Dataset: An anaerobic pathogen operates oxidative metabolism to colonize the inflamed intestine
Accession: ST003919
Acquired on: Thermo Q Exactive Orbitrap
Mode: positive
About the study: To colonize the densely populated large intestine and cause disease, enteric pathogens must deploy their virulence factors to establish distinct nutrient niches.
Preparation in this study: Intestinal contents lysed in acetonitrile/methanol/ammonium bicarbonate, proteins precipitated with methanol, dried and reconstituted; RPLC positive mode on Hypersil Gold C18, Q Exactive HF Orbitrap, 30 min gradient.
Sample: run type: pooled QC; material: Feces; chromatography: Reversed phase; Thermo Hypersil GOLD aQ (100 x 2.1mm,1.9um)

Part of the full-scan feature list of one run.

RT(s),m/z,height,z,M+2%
361,396.140,1.0e6,1,-
361,149.117,3.9e5,-,-
361,384.186,3.7e5,-,-
363,382.245,3.9e5,-,-
363,330.166,3.5e5,-,-
364,217.097,1.5e6,-,-
366,383.181,8.1e5,-,-
366,455.214,6.3e5,-,-
366,392.182,3.8e5,-,-
368,263.142,1.0e6,1,-
368,238.071,4.1e5,-,-
369,345.214,7.5e5,-,-
369,347.124,4.3e5,-,-
369,344.182,3.4e5,-,-
371,344.228,8.1e5,-,-
371,483.245,7.9e5,1,-
371,556.298,7.3e5,1,8
371,349.151,6.4e5,-,-
371,517.302,3.8e5,-,-
371,172.097,3.7e5,-,-
371,256.191,3.4e5,-,-
372,252.123,6.7e5,-,-
372,427.706,6.0e5,2,-
372,346.197,6.0e5,-,-
372,458.265,3.5e5,-,-
372,300.156,3.4e5,-,-
374,433.134,2.3e6,-,-
374,263.103,9.2e5,1,-
374,318.202,8.1e5,-,-
374,288.192,7.5e5,-,-
374,381.185,4.8e5,-,-
374,246.170,3.4e5,-,-
375,572.312,9.0e5,-,-
375,261.145,5.7e5,-,-
377,265.155,2.8e6,-,-
377,393.152,1.7e6,-,-
377,303.134,5.3e5,-,-
377,444.282,4.9e5,-,-
377,455.214,3.7e5,-,-
378,359.229,1.3e6,-,-
